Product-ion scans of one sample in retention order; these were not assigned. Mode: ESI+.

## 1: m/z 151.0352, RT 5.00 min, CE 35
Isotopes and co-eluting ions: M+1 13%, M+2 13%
110.0117 999
111.0246 51
127.8734 62

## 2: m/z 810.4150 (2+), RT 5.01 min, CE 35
308.2695 35
421.3495 16
439.1329 18
456.1850 23
538.3379 24
555.3022 18
626.4411 18
666.0048 178
671.2289 29
679.9158 633
722.4902 167
727.3818 33
728.0917 34
736.3314 999
736.9454 186
787.9448 219
792.7583 44
793.5815 73
801.7435 51
994.3738 65
1065.4030 125
1066.5352 27
1136.5610 18
1164.5042 318
1165.5066 62
1221.4572 137
1222.5619 46
1358.4668 28

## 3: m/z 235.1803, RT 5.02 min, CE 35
86.0138 999
217.1487 23

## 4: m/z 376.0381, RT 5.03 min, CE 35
307.9635 999

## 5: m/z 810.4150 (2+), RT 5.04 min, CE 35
308.1593 55
439.1692 27
456.3206 32
665.8348 122
666.5099 133
671.1490 35
679.8055 467
680.5496 440
722.6008 236
723.4297 33
727.6434 98
736.3334 999
737.0359 739
780.2433 27
788.0244 268
788.9872 72
792.7035 32
793.5178 106
994.3637 60
995.4338 39
1065.3799 140
1066.5205 75
1164.4960 304
1165.4286 160
1166.4580 63
1221.5027 138
1222.5265 82
1358.4547 29

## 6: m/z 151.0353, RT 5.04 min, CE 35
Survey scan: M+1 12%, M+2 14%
110.0138 999
127.9585 55

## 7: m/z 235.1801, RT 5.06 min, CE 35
86.0571 999
87.0828 50
217.1549 25

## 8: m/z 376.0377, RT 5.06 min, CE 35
307.9322 999
308.9983 49

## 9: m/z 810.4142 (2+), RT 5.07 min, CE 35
308.1568 29
439.2896 17
456.2061 15
555.2393 17
665.8464 85
666.4982 96
679.7862 333
680.5272 309
722.5867 123
723.5474 19
727.3634 19
728.2014 51
736.5397 999
737.4214 152
780.6644 16
788.0906 173
788.9837 24
792.7621 43
793.6155 61
994.4675 44
995.3772 22
1065.3730 86
1066.4668 46
1164.4591 182
1165.5391 127
1166.5991 27
1221.4993 86
1222.5040 70

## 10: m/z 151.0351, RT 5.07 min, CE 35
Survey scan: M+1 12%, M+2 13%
109.9564 999
127.8608 62

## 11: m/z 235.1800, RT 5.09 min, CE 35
86.0244 999
87.0318 51
217.0577 35

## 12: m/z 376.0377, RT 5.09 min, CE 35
307.9389 999
308.9345 48

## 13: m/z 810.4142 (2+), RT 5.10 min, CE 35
308.1965 25
456.2825 21
665.8519 76
666.6682 71
671.1829 18
679.7755 286
680.4872 277
681.5142 17
722.5893 99
723.4749 20
727.6340 44
728.5342 21
736.0474 33
736.6993 999
737.9506 17
787.7499 82
788.5532 79
793.1154 69
793.9687 38
994.3611 39
995.3237 19
1065.3749 74
1066.5504 39
1164.4095 164
1165.4043 120
1166.5308 31
1221.4373 74
1222.4781 49

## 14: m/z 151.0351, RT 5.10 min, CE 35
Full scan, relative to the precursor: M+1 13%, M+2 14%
110.0124 999
127.8551 64

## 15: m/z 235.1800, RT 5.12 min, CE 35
86.0468 999
87.1199 45
217.1762 25

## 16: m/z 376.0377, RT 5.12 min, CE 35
307.9589 999
308.8843 54

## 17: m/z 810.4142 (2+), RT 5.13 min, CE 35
308.2409 38
456.2127 27
538.1182 28
555.1946 31
665.8620 104
666.5674 107
679.8087 459
680.5325 423
722.3571 126
723.0754 144
727.6938 78
728.4942 25
736.3539 999
737.0408 743
788.0324 229
788.9271 40
793.0662 107
794.0118 69
801.5044 25
994.3867 55
995.3969 37
1065.4249 123
1066.4724 65
1164.4541 300
1165.5200 169
1166.4702 55
1221.4772 119
1222.5134 87

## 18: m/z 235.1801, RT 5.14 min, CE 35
86.0363 999
87.1019 51
217.1597 22

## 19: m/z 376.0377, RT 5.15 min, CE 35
307.9645 999
308.9726 74

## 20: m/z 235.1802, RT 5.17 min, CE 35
86.0365 999
87.0826 60
217.1490 19

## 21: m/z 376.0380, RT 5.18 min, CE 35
307.9369 999
309.0708 59

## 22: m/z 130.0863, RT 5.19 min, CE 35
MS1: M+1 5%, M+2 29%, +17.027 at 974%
84.0655 999

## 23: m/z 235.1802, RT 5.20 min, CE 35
86.0731 999
87.0402 45
217.1535 12

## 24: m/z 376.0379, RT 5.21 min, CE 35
307.9505 999
309.0175 63

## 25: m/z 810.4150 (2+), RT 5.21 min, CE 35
308.2706 29
439.3521 14
456.2040 22
538.3107 19
555.3030 18
626.3344 15
665.9929 145
671.4985 17
679.9266 532
722.4081 138
723.0510 27
727.6315 45
736.4230 999
780.4172 16
787.9499 174
792.7250 35
793.5394 54
801.6059 61
994.3011 55
995.4456 16
1065.4569 109
1066.5470 26
1136.5160 16
1164.3860 242
1165.4858 65
1221.5129 119
1222.5439 31
1358.5712 26

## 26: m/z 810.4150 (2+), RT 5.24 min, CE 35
308.2510 42
439.2183 23
456.2891 32
538.3192 30
665.8825 128
666.5923 124
679.7596 488
680.5642 499
722.4271 117
723.1721 97
727.5015 36
728.2005 55
736.4086 999
737.0256 791
780.0600 25
788.2447 303
792.7720 39
793.6124 140
994.3403 62
995.4343 33
1065.4480 151
1066.4875 54
1164.5155 322
1165.4604 180
1166.4893 46
1221.4849 151
1222.5430 83
1223.5822 30

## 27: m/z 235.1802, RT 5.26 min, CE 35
86.0253 999
87.0766 50

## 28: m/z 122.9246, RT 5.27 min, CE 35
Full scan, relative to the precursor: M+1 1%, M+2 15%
79.0908 379
94.9634 999
104.8372 280
106.0494 560
107.2403 426

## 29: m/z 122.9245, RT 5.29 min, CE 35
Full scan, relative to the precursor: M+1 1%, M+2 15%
79.0327 999
82.1113 354
87.9097 254
96.0359 320
97.0039 100
105.1231 465
105.9077 435
107.0029 132

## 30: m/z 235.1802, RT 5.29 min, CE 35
86.0438 999
87.1275 55

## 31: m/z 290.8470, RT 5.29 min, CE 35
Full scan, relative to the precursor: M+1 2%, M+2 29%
122.9663 28
206.8665 999

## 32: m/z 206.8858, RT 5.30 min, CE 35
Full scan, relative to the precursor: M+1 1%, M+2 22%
122.8491 999

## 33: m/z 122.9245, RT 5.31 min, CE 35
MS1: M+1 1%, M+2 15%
105.0443 999

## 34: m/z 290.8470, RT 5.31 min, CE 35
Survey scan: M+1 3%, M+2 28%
122.8926 37
206.8785 999
207.9489 12

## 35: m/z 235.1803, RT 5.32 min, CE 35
86.0572 999
87.1121 53

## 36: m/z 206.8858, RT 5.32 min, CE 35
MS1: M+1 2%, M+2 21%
122.8954 999

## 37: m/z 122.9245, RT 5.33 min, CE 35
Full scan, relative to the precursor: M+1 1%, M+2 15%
105.0623 999

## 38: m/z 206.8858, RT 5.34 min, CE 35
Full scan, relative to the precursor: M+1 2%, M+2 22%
122.9058 999

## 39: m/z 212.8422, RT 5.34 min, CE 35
85.0502 28
98.1293 51
99.0610 17
113.0849 12
125.9702 29
126.9940 123
129.1081 46
155.0431 17
166.7968 11
178.1344 15
193.0887 26
194.1157 18
195.0057 212
196.1456 999

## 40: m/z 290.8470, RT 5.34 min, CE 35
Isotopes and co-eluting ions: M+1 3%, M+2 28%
122.9413 44
206.8234 999

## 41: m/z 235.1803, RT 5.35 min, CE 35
86.0463 999

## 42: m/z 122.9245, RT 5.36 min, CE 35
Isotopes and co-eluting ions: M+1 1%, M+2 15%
57.3356 999
78.8979 855
107.1550 985

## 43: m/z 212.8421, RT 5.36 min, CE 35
126.1357 30
126.8517 111
129.9466 15
140.1018 15
142.0644 187
143.1096 23
195.1030 384
196.1232 999

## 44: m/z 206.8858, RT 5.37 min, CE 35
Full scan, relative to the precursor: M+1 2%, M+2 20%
122.9027 999

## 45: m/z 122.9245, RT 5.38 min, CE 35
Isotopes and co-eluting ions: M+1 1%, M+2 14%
60.0325 145
79.1519 190
102.7105 456
105.9443 999
113.6023 601

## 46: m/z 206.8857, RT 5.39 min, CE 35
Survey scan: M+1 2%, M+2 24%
122.8614 999

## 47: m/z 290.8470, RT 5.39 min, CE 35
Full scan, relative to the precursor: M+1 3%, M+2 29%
122.9134 32
206.8697 999

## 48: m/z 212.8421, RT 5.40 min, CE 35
126.9580 38
195.0900 213
196.2045 999

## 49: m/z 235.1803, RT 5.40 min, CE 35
86.0058 999

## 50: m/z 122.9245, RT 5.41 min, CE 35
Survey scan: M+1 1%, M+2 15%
68.1717 999
78.2206 453

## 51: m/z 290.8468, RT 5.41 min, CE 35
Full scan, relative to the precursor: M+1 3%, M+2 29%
122.8870 41
206.8307 999

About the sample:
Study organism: Cucurbita maxima
Instrument: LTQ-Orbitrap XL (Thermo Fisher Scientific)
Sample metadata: tissue: fruit; treatment: boiled; organism: Cucurbita maxima; isolate: KDRI2022_SE67_CM0001
Title: LC-MS analysis of boiled squash
Repository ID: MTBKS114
